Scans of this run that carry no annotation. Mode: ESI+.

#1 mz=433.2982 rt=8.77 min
Tall at m/z 433.2989.
Medium at m/z 213.0066 229.0022 197.0118 194.9951 98.9841 247.0113 214.9868 198.9918 281.1054 179.0011 210.9910.
Short at m/z 180.9797 164.9872 267.0868 232.9973 431.3506 214.0070.

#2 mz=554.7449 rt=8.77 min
Tall at m/z 117.0909 175.1325.
Medium at m/z 233.1753 215.1455 186.1237 282.2802 81.0313 291.2175 244.1665 551.5164 99.0802 552.5162 296.2580 118.0936.
Short at m/z 146.1127 101.0960 273.1862 283.2795.

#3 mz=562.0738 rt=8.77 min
Tall at m/z 117.0907 186.1239 215.1462 175.1342.
Medium at m/z 81.0301 273.1869 233.1747 302.2073 265.2514 244.1671 313.1967 247.8272 99.0812 157.1034 283.2659 118.0956 389.2521 267.1802.

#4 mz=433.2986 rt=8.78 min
Tall at m/z 433.2982.
Medium at m/z 229.0017 213.0063 197.0119 194.9958 214.9865 98.9840 198.9929 179.0015 247.0109 281.1057.
Short at m/z 267.0892 210.9908 180.9809 196.9755 214.0076 164.9844 230.0034.

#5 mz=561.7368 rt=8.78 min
Tall at m/z 117.0913 186.1254 81.0309 215.1453 175.1338.
Medium at m/z 273.1879 244.1660 233.1731 265.2521 115.0740 291.2153 331.2194 371.2388 157.1066 559.3810 389.2544 438.2883 283.2624.

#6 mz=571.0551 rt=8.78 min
Tall at m/z 571.0537 117.0907.
Medium at m/z 175.1342 186.1265 569.4483 81.0306 282.2811 215.1428 244.1688 233.1782.
Short at m/z 318.2607 292.2224 146.1093 569.3852 115.0728 568.5829 157.1190 563.3763.

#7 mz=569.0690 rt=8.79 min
Tall at m/z 117.0896 283.2627 266.2567 175.1315 186.1240 284.2671 99.0794 204.1579 233.1743 265.2516 215.1438 244.1674.
Medium at m/z 282.2812 311.3184 566.5723 566.5240 389.2483 505.3365.

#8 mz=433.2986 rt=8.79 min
Tall at m/z 433.2990.
Medium at m/z 213.0066 229.0022 197.0119 98.9843 194.9954 214.9873 198.9895 179.0025.
Short at m/z 267.0891 281.1066 247.0122 210.9904 196.9766 232.9960 164.9859 180.9809 231.0130.

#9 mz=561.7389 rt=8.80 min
Tall at m/z 117.0911 175.1337 81.0305 186.1245.
Medium at m/z 233.1755 215.1467 244.1664 273.1886 157.1033 99.0802 265.2536 247.8349 115.0742 291.2168 302.2127 176.1364 313.1987 331.2343.

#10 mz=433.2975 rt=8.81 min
Tall at m/z 433.2981.
Medium at m/z 229.0020 213.0062 98.9842 197.0113 194.9946 214.9860 178.9993.
Short at m/z 198.9928 281.1057 247.0095 232.9959 180.9811 164.9867 267.0890 230.0028 210.9908 198.0143.

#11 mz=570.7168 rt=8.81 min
Tall at m/z 570.7203.
Medium at m/z 117.0903 175.1302.
Short at m/z 233.1779 186.1228 215.1440 255.1604 133.0849 565.6942 567.4252 384.3379 302.2068 313.2032 81.0287 108.0855 314.2035 244.1619 267.1687.

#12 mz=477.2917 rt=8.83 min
Tall at m/z 365.1680 475.3984 253.0414 421.2323 309.1060.
Medium at m/z 155.0181 98.9835 171.0127 153.0040 137.0077 223.1150 366.1762 271.0553 301.0946 197.0126 363.1665 391.3013.
Short at m/z 172.0115.

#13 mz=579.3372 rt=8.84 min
Tall at m/z 477.2956 365.1679 103.0504 253.0412 101.0693 309.1060.
Medium at m/z 421.2343 577.5276 175.1329 117.0908 478.2977 185.1536 422.2297 244.1685 366.1750 310.1121 576.4140 282.2764.

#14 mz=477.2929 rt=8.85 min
Tall at m/z 365.1676 421.2285 253.0429 309.1041.
Medium at m/z 422.2322 366.1698 477.2949 475.3999 171.0152 423.2354 310.1057 383.1766 254.0417.
Short at m/z 271.0518 147.1141 137.0102 98.9825 153.0058.

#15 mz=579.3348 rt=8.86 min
Tall at m/z 309.1066 477.2919 365.1685 253.0437 101.0717 421.2310 103.0484 478.2929 108.0856.
Medium at m/z 117.0896 310.1076 576.4174 185.1544 366.1722 577.5302 215.1462 244.1624 254.0440.

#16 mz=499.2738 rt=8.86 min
Tall at m/z 499.2744 475.4011.
Medium at m/z 476.3998 171.0139 153.0019 137.0086 391.3005 497.3438.
Short at m/z 138.0105 155.0212 496.8314 496.5643 477.3954 99.9319 311.1926 497.2792 497.5573 290.0463.

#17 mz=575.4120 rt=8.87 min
Tall at m/z 117.0917 575.4099 175.1344 215.1434.
Medium at m/z 573.4933 186.1245 233.1750 244.1685 81.0318 146.1126 176.1364 291.2173 115.0777 309.1079 99.0818 365.1672 204.1565 282.2796.

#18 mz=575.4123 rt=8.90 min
Tall at m/z 117.0900 175.1324 186.1242 81.0308 233.1734 215.1465.
Medium at m/z 244.1673 291.2188 575.4072 99.0801 115.0740 302.2094 118.0945 273.1869 176.1380.
Short at m/z 146.1115 135.1030 313.1991.

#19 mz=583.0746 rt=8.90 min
Tall at m/z 117.0911 280.2641 282.2788 535.5226 175.1327 581.5268 233.1768 244.1662 186.1250 81.0312.
Medium at m/z 215.1445 281.2937 299.3073 99.0821 536.5297 273.1886 302.2063 564.5806.

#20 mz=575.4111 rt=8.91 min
Tall at m/z 117.0906 175.1329 233.1744 186.1242 215.1454.
Medium at m/z 81.0310 244.1654 291.2158 575.4174 118.0948 146.1136 204.1559.
Short at m/z 99.0802 234.1760 101.0958 135.1026 157.1027 115.0758.

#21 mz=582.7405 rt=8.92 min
Tall at m/z 117.0905 282.2793 175.1324 280.2639 186.1235 81.0314 535.5204.
Medium at m/z 244.1651 233.1723 215.1447 299.3062 247.8265 99.0797 273.1892 536.5207 281.2962 297.2919 302.2069.

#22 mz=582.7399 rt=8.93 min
Tall at m/z 117.0911 175.1331 280.2635 282.2796 215.1456 186.1240 535.5211 81.0317 244.1657 273.1860.
Medium at m/z 302.2090 233.1737 291.2176 247.8299 283.2817 267.1810 281.2935 99.0813.

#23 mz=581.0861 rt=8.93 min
Tall at m/z 117.0902 175.1319 282.2794 186.1242.
Medium at m/z 215.1458 244.1664 233.1759 280.2633 81.0310 535.5163 273.1870 99.0796 299.3077 302.2102 247.8315 267.1758 429.2846 536.5228.

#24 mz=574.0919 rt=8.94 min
Tall at m/z 117.0909 175.1331 186.1243 233.1745.
Medium at m/z 215.1458 81.0310 291.2180 244.1654 204.1534 146.1121.
Short at m/z 115.0749 101.0962 273.1874 118.0932 108.0851 99.0804 157.1027 137.1052.

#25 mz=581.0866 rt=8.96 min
Tall at m/z 117.0906 175.1330 186.1240 81.0308 215.1452.
Medium at m/z 233.1747 244.1651 273.1865 282.2789 535.5233 302.2089 563.5507 280.2658 157.1034 247.8293 299.3069 308.2941 99.0796.

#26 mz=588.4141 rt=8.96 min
Tall at m/z 531.2487 475.1835 117.0908.
Medium at m/z 175.1325 363.0600 532.2476 419.1180 233.1752 186.1236 215.1463 476.1858 81.0317 585.4697 244.1636 586.4711 420.1250 247.8290 204.1525.

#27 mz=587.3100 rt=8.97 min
Tall at m/z 531.2477 587.3073 117.0901 475.1828 175.1339 532.2545 233.1761 186.1233 81.0313 419.1250.
Medium at m/z 244.1660 363.0594 585.4666 267.1789 476.1880 273.1845 558.0142 215.1436.

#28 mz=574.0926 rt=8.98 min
Tall at m/z 117.0908 175.1329 233.1745 186.1243.
Medium at m/z 215.1464 81.0313 99.0802 244.1663 291.2163 108.0861 273.1879 146.1126 101.0956 115.0756 204.1530.
Short at m/z 389.2542 118.0942 313.1971.

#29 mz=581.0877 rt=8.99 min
Tall at m/z 117.0908 175.1320 186.1242 282.2796 81.0311 215.1452 233.1755.
Medium at m/z 244.1662 579.5462 273.1861 563.5522 247.8315 302.2113 308.2953 299.3073 291.2185 324.2915 280.2629.

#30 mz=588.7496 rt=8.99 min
Tall at m/z 117.0905 175.1332 81.0310 186.1237 233.1753 244.1670 273.1920 247.8286 215.1444.
Medium at m/z 475.1869 291.2133 447.2958 302.2085 531.2422 429.2853 99.0798 267.1824 389.2505.

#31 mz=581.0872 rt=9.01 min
Tall at m/z 117.0909 186.1237 175.1327 81.0314 215.1459 579.5480 244.1668 282.2813.
Medium at m/z 233.1758 273.1867 324.2906 563.5502 247.8317 157.1048 302.2081 299.3051 115.0753 99.0800.

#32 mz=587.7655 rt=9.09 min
Tall at m/z 175.1335 117.0905 233.1755.
Medium at m/z 146.1120 115.0748 204.1554 176.1356 108.0855 118.0942 291.2171 99.0803.
Short at m/z 586.0483 101.0975 186.1239 81.0304 137.1062 244.1662 87.0436.

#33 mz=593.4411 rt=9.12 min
Tall at m/z 117.0911 175.1334 233.1746.
Medium at m/z 186.1232 590.4003 215.1446 244.1668 81.0309 590.0663 590.7368 291.2165 273.1866 204.1545 146.1110 99.0801 108.0868.
Short at m/z 101.0961 176.1366.

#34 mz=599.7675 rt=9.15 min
Tall at m/z 117.0907 186.1245 175.1335 81.0315 215.1448 233.1740.
Medium at m/z 273.1869 244.1668 302.2088 247.8330 291.2168 99.0802 267.1790 389.2531 101.0954 313.1983 409.2682 157.1033.

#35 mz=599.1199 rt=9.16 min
Tall at m/z 117.0907 175.1332 186.1242 215.1452 233.1743.
Medium at m/z 244.1657 81.0313 273.1874 99.0808 302.2079 247.8294 176.1381 118.0941 291.2179 157.1029 371.2426.
Short at m/z 447.2946 389.2530.

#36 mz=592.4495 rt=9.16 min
Tall at m/z 117.0908 175.1331 233.1746 186.1242.
Medium at m/z 215.1453 81.0311 291.2164 244.1665 99.0801 204.1542 115.0746 108.0862 273.1852 146.1123 137.1061 389.2538.
Short at m/z 590.3973 302.2101.

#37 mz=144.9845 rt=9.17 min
Tall at m/z 121.9661.
Medium at m/z 144.9831 104.0454 131.9600.
Short at m/z 123.9622 122.9712 108.9292.

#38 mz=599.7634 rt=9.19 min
Tall at m/z 117.0910 175.1326 186.1238 81.0314 215.1455.
Medium at m/z 233.1745 244.1659 273.1860 99.0803 302.2092 247.8294 115.0748 267.1747 331.2269 389.2535 101.0957.
Short at m/z 291.2173 157.1024.

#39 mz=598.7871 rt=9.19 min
Tall at m/z 117.0908 175.1326 186.1243 81.0308.
Medium at m/z 215.1445 233.1748 244.1661 273.1868 176.1364 291.2185 118.0938 302.2081 101.0961 389.2502 247.8316 99.0798.
Short at m/z 108.0864 331.2129.

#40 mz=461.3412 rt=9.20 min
Tall at m/z 461.3412.
Medium at m/z 98.9858 203.1454 219.1758 405.2684 269.1933.
Short at m/z 221.1481 141.1622 201.2191 433.3537 458.3105 459.3238 443.4480 458.3386 203.1077 171.1231 416.2959 447.3336.

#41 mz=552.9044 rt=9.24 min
Tall at m/z 282.2809 299.3046 280.2618 550.6252.
Medium at m/z 536.5280 296.2567 535.5212 283.2790 300.2708 313.2863 295.3051 534.4915 298.3433 281.2952 309.3232 551.3608 534.5234 117.0869.

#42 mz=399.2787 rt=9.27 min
Tall at m/z 399.2818 271.1213.
Medium at m/z 311.2918 397.3347.
Short at m/z 285.1412 272.1296 397.2565 380.3477 257.1125 341.2852 251.1279 354.3736 395.8592 121.0636 255.1854 370.2395 77.0047 300.1656.

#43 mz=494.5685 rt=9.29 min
Tall at m/z 494.5675.
Short at m/z 98.9829 478.4946 270.3194 479.5231 492.5452 268.2607 171.0163 492.3551 491.4329 224.1586 97.0704 117.0927 239.1224 169.0553 186.1269 137.0612 329.1582.

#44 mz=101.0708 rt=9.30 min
Tall at m/z 101.0705.
Short at m/z 98.9808.

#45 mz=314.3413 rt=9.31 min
Tall at m/z 314.3419.
Medium at m/z 312.3579.
Short at m/z 296.3353 208.0640 155.1176 271.1518 297.1319 311.2467 276.2025 262.0533.

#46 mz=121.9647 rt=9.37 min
Tall at m/z 121.9661.
Short at m/z 95.0840.

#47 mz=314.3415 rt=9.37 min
Tall at m/z 314.3413.
Medium at m/z 312.3635 296.3271.
Short at m/z 144.9669 312.3244 215.0975 277.2124 133.0979 265.2094 270.0394 85.1008 272.1575 255.1248 188.1461 221.1443 305.3440 297.3274.

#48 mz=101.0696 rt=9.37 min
Tall at m/z 101.0712.
Short at m/z 75.0961.

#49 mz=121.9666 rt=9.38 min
Tall at m/z 121.9657.
Short at m/z 121.0749.

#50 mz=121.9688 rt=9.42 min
Tall at m/z 121.9662.
Short at m/z 83.0595.

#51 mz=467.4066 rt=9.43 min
Tall at m/z 467.4011.
Medium at m/z 109.1036 121.0955 291.3373 375.2950 261.1924 409.3262 215.1098 242.1339 301.1340 465.4301 135.1193 234.1473 434.4485 465.1584 95.0855 363.1221 464.7589.

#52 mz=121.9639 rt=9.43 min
Tall at m/z 121.9656.
Medium at m/z 122.0965.
Short at m/z 121.0361.

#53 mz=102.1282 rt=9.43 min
Tall at m/z 102.1279 101.0709.
Medium at m/z 102.0743.
Short at m/z 102.1719 102.2856.

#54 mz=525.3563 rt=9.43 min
Tall at m/z 522.6013 525.3530.
Medium at m/z 523.5981 133.0858 523.4105 175.1341 523.4432 181.1191 195.1240 481.5143.
Short at m/z 157.1199 166.1222 270.3175 279.1201 283.1791 506.5000 155.0186 285.2227.

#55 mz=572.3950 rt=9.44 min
Tall at m/z 570.4562 570.3956 553.4250 117.0905 186.1248 177.1187 215.1469 569.4616 569.3129 497.3706 206.0847 316.2286 569.5771 486.3533 175.1560 213.1017 347.9178 184.2072.

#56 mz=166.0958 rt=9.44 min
Tall at m/z 166.0965 124.0868.
Medium at m/z 125.0681.
Short at m/z 150.0688 84.0428 148.0878 135.8531 150.0518.

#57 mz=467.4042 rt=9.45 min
Tall at m/z 467.4047.
Medium at m/z 465.2498 111.1187 465.4413 259.8601 228.0455 239.1493 176.8827 271.1086 184.1366 186.1246 464.4275 447.2519 108.0839 89.0630 271.2663.
Short at m/z 301.0572 240.2291.

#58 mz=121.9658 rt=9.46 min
Tall at m/z 121.9661.
Short at m/z 105.0737.

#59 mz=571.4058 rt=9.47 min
Tall at m/z 571.4136 117.0929 569.4785 568.4729 89.0550.
Medium at m/z 185.1159 569.2859 81.0289 254.1425 291.2179 568.5559 366.2955 390.2621 279.2009 177.1210 568.5332 569.3773 134.0861.

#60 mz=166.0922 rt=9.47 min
Tall at m/z 124.0872.
Short at m/z 125.0720 85.0428 84.0443 148.0750 149.1162 123.0877 107.0573.

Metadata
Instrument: maXis
Study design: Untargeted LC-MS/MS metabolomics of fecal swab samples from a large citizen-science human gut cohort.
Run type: blank
Project: AmericanGut3K dataset
